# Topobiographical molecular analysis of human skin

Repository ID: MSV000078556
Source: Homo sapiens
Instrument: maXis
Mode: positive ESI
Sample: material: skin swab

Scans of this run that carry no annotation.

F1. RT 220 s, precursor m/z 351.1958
92.0577   136; 105.0668   191
119.0852   118; 143.0624   127
149.0886   191; 153.0841   132
185.1197   141; 195.0970   145
207.1350   163; 209.1198   150
209.1486   118; 223.1686   118
253.1137   127; 291.1567   136
313.1029   118; 316.8820   118
349.1622   363; 349.1938   999

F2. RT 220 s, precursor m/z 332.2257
105.0321   400; 130.0623   73
149.0578   999; 150.0616   208
157.0876   113; 187.1214   73
191.0197   76; 199.0323   73
200.7976   79; 209.1256   73
210.0956   86; 256.1402   76
279.1946   321; 280.1957   150
295.1929   153; 297.2034   281
299.2117   76; 317.1722   168

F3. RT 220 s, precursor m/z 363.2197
95.0836   337; 105.0351   915
105.0668   325; 106.0380   325
143.0696   325; 163.0741   999
164.0794   795; 167.0692   626
167.1050   506; 195.0966   457
234.0772   337; 243.0985   566
249.1827   433; 268.1105   337
325.2014   397; 327.2098   890
347.1822   433; 361.1932   542

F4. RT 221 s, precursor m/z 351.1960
128.0600   149; 139.0732   155
153.0854   223; 179.0701   155
191.0830   192; 195.1003   186
211.0882   168; 213.0541   168
241.1164   155; 247.0979   329
264.0923   155; 297.1842   211
299.1970   211; 305.1125   161
315.1965   155; 317.2064   254
349.1613   863; 349.1976   999

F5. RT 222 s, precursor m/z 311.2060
109.0987   162; 119.0828   148
127.1100   281; 155.1040   254
169.1184   162; 175.1469   148
189.1219   180; 193.1562   686
194.1574   175; 207.1320   180
209.1143   329; 211.1669   999
212.1731   204; 217.1528   196
235.1633   188; 275.1988   429
293.2071   448; 295.1895   233

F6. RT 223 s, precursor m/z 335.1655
106.0369   440; 108.0541   559
109.1023   440; 121.0984   423
128.0612   390; 129.1435   373
133.0198   390; 149.0555   880
150.0602   593; 167.0738   474
187.0944   390; 207.1008   440
210.1332   406; 211.1576   390
311.0485   423; 316.2349   423
333.1674   559; 333.1951   999

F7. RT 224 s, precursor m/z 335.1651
81.0289   178; 123.0799   172
126.0622   172; 143.0911   178
149.0584   999; 150.0611   541
159.1101   178; 167.1001   395
207.1341   185; 212.0744   191
217.0953   178; 238.0852   165
249.0719   178; 254.0573   165
275.1951   172; 327.0742   178
333.1655   515; 333.2024   280

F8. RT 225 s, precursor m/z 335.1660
105.0319   999; 107.0911   521
145.1030   500; 161.0520   587
167.0733   673; 185.1090   521
225.0021   630; 225.1154   521
230.1608   652; 235.1645   891
235.2103   543; 271.1304   630
279.1671   608; 280.1945   673
289.2082   521; 303.1121   543
314.1488   587; 333.1551   847

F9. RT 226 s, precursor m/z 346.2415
93.0677   46; 106.0361   46
149.0906   47; 151.1093   64
155.1047   62; 163.0733   130
164.0760   65; 169.1198   83
187.1133   49; 193.1576   149
211.1672   442; 212.1683   100
257.1888   57; 275.1980   305
293.2088   642; 294.2124   102
311.2199   999; 312.2245   284

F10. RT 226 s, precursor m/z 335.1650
106.0341   448; 137.0954   465
149.0587   792; 151.1118   413
169.1365   396; 175.0753   448
193.1177   396; 209.1285   500
225.9753   413; 249.1031   448
253.1728   637; 281.1776   396
289.1742   396; 290.1622   396
299.1825   396; 301.1755   465
333.1646   999; 333.2059   586

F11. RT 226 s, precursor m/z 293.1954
93.0670   342; 119.0849   460
149.1324   315; 151.1087   539
163.1099   329; 179.1020   342
191.1012   342; 193.1582   999
201.1613   342; 207.1694   315
209.1160   986; 209.1552   342
211.1686   762; 223.0944   329
235.1285   644; 251.2023   315
270.1360   342; 291.1536   947

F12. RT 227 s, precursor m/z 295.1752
105.0666   148; 109.1023   119
119.0816   95; 123.0791   104
125.0578   101; 127.1100   243
145.0957   101; 155.1041   145
163.0768   151; 181.1210   119
191.1053   104; 209.1140   999
217.1609   98; 237.0895   98
241.1556   101; 275.1946   107
277.1779   261; 293.1676   293

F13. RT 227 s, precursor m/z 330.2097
91.0552   85; 97.0666   69
105.0301   195; 121.1006   72
143.0805   95; 149.0576   644
149.0907   72; 150.0635   110
155.1079   72; 191.0994   74
209.1154   886; 210.1207   80
261.0768   67; 277.1804   98
283.1407   72; 295.1879   999
296.1934   167; 297.1938   128

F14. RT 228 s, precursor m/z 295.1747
121.0991   120; 125.0577   174
127.1092   101; 131.0831   120
149.1313   112; 155.1056   130
181.1185   122; 183.1311   104
189.1226   96; 191.1069   104
197.1136   104; 209.1140   999
210.1196   138; 259.1584   96
261.1861   81; 275.1611   109
277.1824   135; 293.1678   323

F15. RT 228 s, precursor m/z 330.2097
97.9725   73; 99.0452   71
105.0306   262; 123.0799   93
125.0330   73; 125.0566   79
141.0922   79; 149.0575   999
150.0634   158; 197.1129   135
209.1155   449; 215.1137   87
262.1349   73; 275.1951   79
277.1743   144; 295.1870   694
296.1935   243; 297.1910   121

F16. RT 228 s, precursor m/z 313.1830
99.0788   184; 105.0316   553
125.0951   125; 149.0574   999
150.0628   162; 153.1261   125
155.1041   155; 177.0873   114
191.1436   140; 193.1545   203
209.1140   406; 212.1706   118
217.1579   147; 235.1698   136
275.2026   251; 293.2110   133
295.1878   159; 311.1783   159

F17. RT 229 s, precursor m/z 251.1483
95.0421   479; 105.0310   999
116.0650   437; 131.0801   479
139.1211   479; 145.0629   687
147.0372   437; 151.1226   437
154.1191   500; 163.0742   500
163.1072   437; 173.0660   458
192.1067   583; 211.0564   479
233.1480   791; 234.1898   520
240.1197   479; 249.1430   811

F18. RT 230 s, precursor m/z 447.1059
115.0524   201; 117.0684   271
145.0625   309; 173.0576   265
189.0502   157; 190.0600   358
210.0634   159; 217.0466   804
218.0520   214; 249.0724   800
250.0782   152; 251.1601   535
256.0682   205; 271.0981   152
293.0617   150; 331.1143   999
383.1108   245; 385.1248   258

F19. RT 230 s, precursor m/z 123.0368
91.0533   156; 105.0321   999
106.0361   265

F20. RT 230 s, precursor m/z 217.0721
97.0646   612; 125.0508   677
135.1146   870; 136.1194   677
143.0648   677; 153.0916   709
153.1263   580; 161.0898   612
162.1362   774; 181.0871   709
187.1079   774; 201.1080   999

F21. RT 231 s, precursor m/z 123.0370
105.0303   999; 106.0368   130
107.0368   121; 121.0612   93

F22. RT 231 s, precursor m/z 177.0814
105.0312   999; 106.0331   125
115.0477   61; 119.0852   59
120.0875   61; 123.0426   271
124.0456   61; 129.0179   161
133.0175   67; 133.1024   54
137.0931   64; 147.0283   136
147.0497   77; 148.1144   54
152.0724   56; 165.0386   90
165.9916   69; 175.1452   95

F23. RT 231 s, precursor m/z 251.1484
105.0323   211; 123.1108   222
126.0979   255; 133.0771   300
143.0744   233; 145.1005   255
147.0782   222; 191.1026   222
195.0958   222; 197.0124   233
203.1060   300; 215.1340   222
224.1648   222; 231.1360   244
232.0679   311; 233.1485   344
234.0681   222; 249.1437   999

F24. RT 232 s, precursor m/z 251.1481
109.1002   453; 127.0799   415
137.0954   679; 145.0974   415
147.0300   434; 171.0762   547
193.1166   434; 210.1505   471
218.1188   471; 219.1330   434
220.0935   509; 221.1063   471
231.1118   471; 233.1469   434
235.1187   396; 237.0953   415
249.1126   415; 249.1450   999

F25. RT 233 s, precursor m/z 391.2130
129.0881   98; 143.1045   96
157.0825   82; 171.0990   89
185.1144   89; 213.1091   91
217.1409   194; 227.1260   259
228.1263   65; 231.1198   214
233.1140   67; 245.1352   317
355.2103   252; 359.2369   91
372.2428   65; 373.2188   999
374.2198   198; 389.1901   71

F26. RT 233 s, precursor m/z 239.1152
105.0321   481; 106.0340   43
163.0734   999; 164.0767   107

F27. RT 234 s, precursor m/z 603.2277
161.0530   59; 180.0159   56
190.0922   56; 201.1585   56
215.0437   56; 261.1057   178
309.1159   66; 318.7785   61
337.1939   70; 359.1295   63
365.1323   999; 366.1363   260
367.1582   59; 410.2276   59
440.2377   59; 463.2960   63
517.7033   63; 522.6686   61

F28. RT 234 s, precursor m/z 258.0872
95.0499   74; 105.0324   843
105.0672   81; 106.0388   96
133.1024   78; 147.0807   106
163.0735   999; 164.0753   202
192.1068   92; 215.1021   81
217.0789   124; 218.0856   85
225.1451   152; 239.1239   453
239.1573   92; 241.1390   103
245.0936   78; 245.1216   89

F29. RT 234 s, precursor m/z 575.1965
137.0931   72; 159.0750   72
162.0603   74; 205.0858   74
215.0187   80; 221.1507   97
261.1050   166; 282.0880   72
335.1831   100; 337.1021   999
337.1630   109; 338.1091   146
338.2070   74; 339.2195   86
365.1340   106; 393.1856   103
502.3167   74; 561.3016   83

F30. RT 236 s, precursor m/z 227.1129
105.0319   361; 109.0973   484
123.0769   402; 127.1150   402
135.0823   278; 137.0945   299
149.0594   999; 169.1185   402
172.1023   309; 173.1282   350
174.1348   278; 177.0459   299
188.0964   278; 191.1386   330
205.0943   278; 207.1368   690
209.1473   381; 225.1435   577

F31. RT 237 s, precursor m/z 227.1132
105.0309   405; 107.0499   246
109.0649   239; 109.0981   333
123.0806   297; 127.0732   348
127.1093   275; 129.0689   275
141.0885   297; 149.0576   999
150.1003   195; 151.1086   391
152.0577   232; 173.1301   195
193.1194   203; 209.1488   362
225.1136   232; 225.1523   311

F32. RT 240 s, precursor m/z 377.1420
105.0305   108; 139.1048   43
157.1007   43; 160.9871   74
197.0142   48; 215.0204   45
220.0729   44; 258.0984   999
259.1029   61; 260.0972   94
277.2158   37; 295.0814   52
313.0916   44; 357.2266   45
359.2531   55; 375.1719   78
375.2113   101; 375.2490   51

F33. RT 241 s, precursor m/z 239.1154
105.0322   466; 106.0356   36
163.0732   999; 164.0751   130

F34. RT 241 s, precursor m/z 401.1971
91.0514   540; 105.0693   500
135.0870   391; 171.0992   742
187.1064   405; 189.1115   608
201.1078   580; 209.1164   608
213.1120   810; 221.1440   500
227.1277   999; 253.1497   391
265.1888   486; 331.2296   419
347.2180   526; 349.2415   445
367.2420   486; 383.1957   500

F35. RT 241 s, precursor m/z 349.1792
95.0499   399; 99.0412   614
121.0634   399; 143.0923   442
201.1323   485; 209.0510   414
213.0774   428; 232.1074   414
251.1597   414; 252.1216   471
258.0962   642; 261.0255   414
263.1627   514; 289.1372   500
305.0744   385; 315.1984   414
333.2057   628; 347.1818   999

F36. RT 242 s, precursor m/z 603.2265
105.0721   36; 121.0984   39
179.0037   53; 261.1066   141
262.1118   76; 305.2272   39
309.1684   46; 316.0970   37
317.6897   40; 334.1233   36
365.1339   999; 365.1855   52
366.1363   308; 367.1398   78
386.1411   53; 485.1765   53
565.3079   40; 589.3137   37

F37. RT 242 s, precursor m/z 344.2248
99.0392   92; 105.0324   466
106.0328   95; 109.0608   127
137.0970   98; 159.1151   78
163.0727   999; 164.0755   273
165.0872   78; 196.0954   81
223.1299   98; 246.1019   78
249.1880   121; 289.1700   86
291.1895   153; 292.1967   101
309.2010   181; 310.2080   144

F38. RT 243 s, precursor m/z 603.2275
165.0632   46; 179.0011   53
257.0450   44; 261.1090   253
262.1111   73; 281.0805   43
313.1525   41; 323.0827   55
333.1937   55; 365.1334   999
366.1399   287; 367.2093   55
368.1809   41; 457.2011   44
534.9258   43; 565.0386   41
576.3185   46; 600.0794   41

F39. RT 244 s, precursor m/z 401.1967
95.0809   362; 99.0432   259
107.0829   250; 111.0829   284
125.0958   388; 162.0705   267
171.0997   534; 180.0987   224
189.1115   474; 213.1086   448
217.1380   491; 227.1257   569
245.1361   551; 258.0979   534
334.7306   233; 383.2004   405
387.2385   999; 399.1186   405

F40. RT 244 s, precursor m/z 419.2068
95.0867   90; 134.0929   78
171.0972   203; 213.1107   472
217.1405   278; 227.1259   533
228.1293   101; 231.1210   359
245.1363   423; 261.1055   101
369.2331   177; 383.2063   324
384.2068   168; 387.2354   376
401.2131   999; 402.2201   200
417.1433   96; 419.2023   101

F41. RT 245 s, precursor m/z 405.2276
125.0937   186; 143.1044   108
171.0994   232; 189.1079   131
217.1411   801; 218.1456   72
227.1259   276; 245.1371   999
246.1421   96; 258.0978   90
310.1093   60; 368.2107   62
369.2238   503; 370.2252   116
371.1989   75; 387.2336   939
388.2384   374; 403.2029   70

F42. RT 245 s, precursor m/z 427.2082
105.0299   590; 125.0987   545
149.0936   999; 160.0443   545
164.1143   568; 179.0329   590
183.1336   999; 189.0547   568
205.1939   613; 207.1322   545
225.1452   817; 239.1754   726
266.0895   659; 281.1737   863
375.2562   726; 393.2601   772
425.1775   908; 425.2040   999

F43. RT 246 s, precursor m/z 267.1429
119.0797   727; 122.9851   545
125.0574   500; 128.1130   500
128.9853   522; 135.1123   999
140.9964   522; 178.9956   500
187.0617   636; 187.1106   522
207.1314   500; 208.0992   590
219.1094   568; 223.0945   500
247.1584   613; 251.1565   568
265.1456   908; 265.1802   636

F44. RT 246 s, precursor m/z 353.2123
110.0930   159; 117.0675   152
119.0809   139; 123.1184   179
125.0952   179; 134.1020   146
135.1100   152; 180.1092   159
231.0514   152; 245.0562   139
253.1233   159; 253.1770   139
259.0665   152; 263.0723   159
266.0928   179; 288.1474   159
335.2325   159; 351.2103   999

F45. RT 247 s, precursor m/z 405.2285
125.0937   67; 171.1001   101
189.1109   39; 217.1414   185
227.1257   169; 245.1354   298
246.1379   62; 369.2248   210
370.2270   70; 387.2349   999
388.2373   219; 389.2417   50
403.2037   32

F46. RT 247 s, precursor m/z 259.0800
86.1174   103; 106.0866   210
107.0849   123; 115.0499   108
135.9641   113; 141.0908   108
143.0577   128; 151.1128   113
163.0795   118; 167.1412   128
171.1516   138; 199.0940   138
199.1660   999; 200.1698   169
205.9921   123; 208.1062   164
209.1141   128; 245.0904   118

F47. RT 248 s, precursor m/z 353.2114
116.9986   106; 125.0952   120
127.0732   106; 137.0908   125
151.0737   106; 191.1390   101
207.2095   120; 209.1094   149
234.1016   106; 236.1013   106
245.0313   110; 275.1026   106
281.1737   106; 295.1859   101
305.1785   101; 305.2132   135
351.1415   106; 351.2122   999

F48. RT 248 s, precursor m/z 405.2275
107.0844   45; 125.0950   40
171.0998   127; 189.1066   106
217.1410   164; 227.1260   195
245.1366   271; 246.1409   61
275.0763   37; 367.2401   63
369.2229   231; 370.2283   61
385.2196   37; 387.2353   999
388.2395   321; 389.2365   43
403.2116   54; 405.2227   121

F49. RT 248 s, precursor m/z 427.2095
133.1001   262; 148.1168   359
218.0307   339; 227.1621   388
249.1126   281; 257.1787   243
263.1916   252; 265.1207   252
311.1816   252; 331.1896   359
359.2471   320; 393.2202   252
395.2407   272; 407.2349   243
408.2423   243; 409.2467   339
425.2149   553; 425.2492   999

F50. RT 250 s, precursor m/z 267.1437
94.0253   345; 94.0773   321
134.0720   321; 135.1169   618
139.0761   500; 141.0884   309
147.0706   321; 149.0589   678
190.0729   309; 198.1077   309
205.1217   476; 224.1155   309
231.1373   690; 233.1503   440
244.0487   321; 247.1364   476
250.1502   392; 265.1383   999

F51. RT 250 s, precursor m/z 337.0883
90.9641   256; 119.0852   407
128.0657   267; 135.0753   349
143.0838   256; 149.0595   256
163.1376   256; 179.1339   256
191.1709   244; 231.2054   302
237.1411   302; 238.0881   244
241.1410   279; 285.0608   430
290.0166   244; 317.1722   383
335.1787   302; 335.2165   999

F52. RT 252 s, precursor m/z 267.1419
107.0828   428; 113.0942   448
119.0831   428; 123.1150   448
129.0703   448; 132.9625   428
137.0939   550; 143.1053   774
149.0110   448; 151.1079   714
183.1342   448; 195.0832   448
221.1152   530; 231.1390   510
247.1615   448; 249.1032   469
252.9051   448; 265.1345   999

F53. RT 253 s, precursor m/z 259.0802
95.0479   459; 99.9554   479
105.0297   479; 105.0679   459
107.0869   459; 154.9420   559
161.0923   419; 163.0724   999
164.0735   519; 171.0319   459
193.0945   500; 200.1080   500
218.0894   439; 223.0825   519
232.0890   500; 241.1040   479
248.0906   459; 257.2456   419

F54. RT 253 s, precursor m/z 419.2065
101.0551   102; 111.0407   121
137.0930   96; 181.0456   107
201.1099   999; 202.1142   102
220.0728   82; 227.1221   87
229.1423   82; 232.0860   85
273.1660   254; 274.1718   99
384.3018   113; 401.2139   703
402.2192   181; 417.1814   135
417.2226   296; 417.2626   82

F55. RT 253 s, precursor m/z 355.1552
99.0411   345; 105.0679   194
121.1011   230; 123.0424   221
205.0543   221; 219.1447   194
233.0563   194; 235.1302   999
235.1760   203; 236.1326   442
240.1079   230; 241.1049   203
274.1339   247; 278.1713   194
288.1000   221; 305.1923   239
337.2557   203; 353.1945   265

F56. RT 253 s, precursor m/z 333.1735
94.0368   80; 105.0305   351
115.0739   486; 129.0553   159
139.0531   71; 147.0778   71
149.0582   999; 150.0604   189
201.0682   71; 201.1150   218
217.1215   71; 238.1157   71
272.1920   71; 275.1092   77
278.2177   82; 279.1938   100
331.1135   186; 331.1846   71

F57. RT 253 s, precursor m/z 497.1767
133.1019   140; 147.0082   58
259.0921   999; 260.0962   278
261.1059   786; 262.1099   244
291.1452   87; 337.1011   67
350.1707   67; 419.1302   64
437.1765   60; 443.3423   80
444.3308   58; 451.1882   58
461.3249   89; 478.2752   58
494.2765   93; 495.2324   95

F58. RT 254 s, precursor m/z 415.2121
125.0938   589; 135.1169   138
153.0866   117; 171.0981   457
172.1022   173; 181.1245   135
189.1086   437; 227.1250   999
228.1274   158; 239.1586   114
259.0922   261; 261.1063   208
279.1858   111; 379.2461   170
397.2174   498; 398.2195   191
401.2271   138; 413.2179   141

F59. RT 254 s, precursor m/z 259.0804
104.9131   656; 105.0327   685
123.0071   600; 145.0262   656
149.0547   828; 163.1123   656
164.0781   999; 167.1103   628
168.0781   628; 171.0943   713
177.1676   799; 183.1019   713
199.1670   685; 201.1105   656
218.1129   799; 228.0574   656
236.0983   628; 253.1169   713

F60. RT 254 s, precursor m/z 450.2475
97.0993   65; 109.0981   71
125.0929   62; 171.0977   57
189.1091   54; 227.1248   440
228.1236   75; 245.1365   999
246.1396   131; 263.0764   54
291.1181   57; 397.2211   273
398.2252   64; 415.2308   396
416.2334   151; 417.2363   93
433.2351   47; 447.2415   91

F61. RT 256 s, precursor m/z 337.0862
125.0974   127; 149.1299   127
156.1124   133; 162.1007   156
185.1132   144; 185.1847   133
195.0582   150; 198.0714   179
202.0109   156; 215.1865   127
255.0596   139; 258.0993   139
259.0984   139; 268.0975   196
311.0658   133; 321.1888   139
335.1759   277; 335.2137   999

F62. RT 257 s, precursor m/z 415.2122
125.0928   187; 171.0988   257
172.1003   92; 184.1041   64
189.1106   316; 209.1149   56
227.1254   999; 228.1290   96
235.1317   86; 239.1290   49
261.1092   81; 359.2623   53
381.2257   59; 396.2032   52
397.2188   179; 398.2255   127
399.2245   64; 413.1843   60

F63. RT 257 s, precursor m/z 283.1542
103.0541   125; 107.0465   999
108.0502   249; 117.0847   73
117.0998   65; 119.0809   89
121.1015   65; 132.0568   62
139.1071   65; 147.0769   100
147.1200   81; 171.0320   65
175.1095   65; 189.1264   97
206.1120   65; 230.1035   62
265.1369   87; 281.1437   135

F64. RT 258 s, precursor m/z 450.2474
125.0940   49; 171.0992   52
172.1058   45; 189.1113   36
209.0501   37; 227.0611   54
227.1254   783; 228.1296   86
229.1379   38; 245.1359   460
246.1412   59; 397.2208   315
398.2253   100; 399.2231   39
415.2292   999; 416.2318   275
448.2328   37; 448.2782   36

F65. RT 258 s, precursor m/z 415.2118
98.9838   140; 123.0788   161
125.0937   353; 171.0984   999
172.1023   153; 181.1193   153
189.1084   458; 199.1326   166
214.1176   153; 225.1077   192
227.1264   929; 228.1276   175
235.1298   144; 261.1032   153
379.2486   244; 397.2206   340
398.2262   179; 401.2029   175

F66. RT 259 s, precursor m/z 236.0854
97.0646   89; 105.0313   341
107.0787   115; 123.0432   102
125.0597   70; 144.0439   86
145.0320   86; 163.0730   999
165.0734   83; 172.9772   70
176.0580   73; 183.0653   70
201.0880   80; 209.1171   70
210.0785   73; 219.0889   102
219.1754   73; 234.0795   169

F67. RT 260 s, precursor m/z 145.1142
99.0774   161; 101.0936   99
101.9409   104; 103.0734   999
107.0807   109; 109.0983   500
110.0988   125; 115.0713   193
117.0883   453; 122.0156   104
127.0373   125; 127.1077   125
128.0544   104; 133.9593   99

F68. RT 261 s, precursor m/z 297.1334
105.0722   32; 107.0474   999
107.0837   68; 108.0501   135
109.0961   32; 125.0586   53
133.0648   168; 147.1120   49
191.1022   44; 209.1171   33
225.1183   33; 235.1248   34
237.0952   33; 259.2032   46
267.1641   33; 277.2194   41
295.1542   41; 295.2017   51

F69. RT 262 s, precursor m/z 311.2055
149.0954   344; 153.0842   196
155.1043   216; 165.1263   156
169.1184   144; 189.1258   148
197.1184   188; 211.1673   148
219.0840   228; 229.1905   164
237.0998   132; 249.1438   156
275.1978   208; 276.2038   164
277.2141   132; 291.1924   212
293.2077   999; 294.2107   208

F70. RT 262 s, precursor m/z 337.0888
121.0678   174; 132.0859   181
141.0908   217; 181.0496   159
193.0558   167; 197.1128   203
206.0834   188; 209.1573   167
215.1144   159; 230.1577   159
232.1103   167; 235.1370   181
238.1254   167; 260.1973   167
273.1868   181; 301.2146   167
335.1850   999; 335.2193   420

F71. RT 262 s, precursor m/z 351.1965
95.0401   549; 125.0997   549
139.0015   599; 145.1005   574
173.0817   724; 173.1366   549
179.1393   549; 183.1004   624
205.1199   524; 219.1388   574
223.0885   574; 227.0800   649
244.0861   524; 247.0771   574
263.0465   574; 313.1804   549
339.2047   549; 349.1957   999

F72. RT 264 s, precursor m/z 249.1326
91.0514   120; 108.9943   95
113.0540   95; 133.0634   88
137.0559   160; 143.0173   88
157.0503   95; 159.1151   84
165.0836   84; 174.0876   98
187.1398   95; 188.9973   91
206.1239   88; 208.1149   91
231.1366   106; 237.0585   124
237.1088   88; 247.1276   999

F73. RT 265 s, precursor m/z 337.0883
124.9863   305; 136.0685   347
139.1094   527; 143.0887   305
149.0916   319; 151.0811   375
185.1332   347; 199.0969   486
216.1484   319; 219.0953   444
224.0964   333; 236.0220   347
261.1411   319; 275.1621   347
279.2335   361; 282.2750   305
305.0883   347; 335.1823   999

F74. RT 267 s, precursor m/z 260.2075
106.0852   999; 109.1023   116
111.0757   116; 141.0177   135
145.0551   112; 149.1349   107
161.1328   102; 168.0215   112
175.1069   112; 199.0689   107
199.1662   595; 200.1700   167
223.1331   121; 223.1539   102
225.1479   107; 227.0735   107
247.1116   112; 252.1343   116
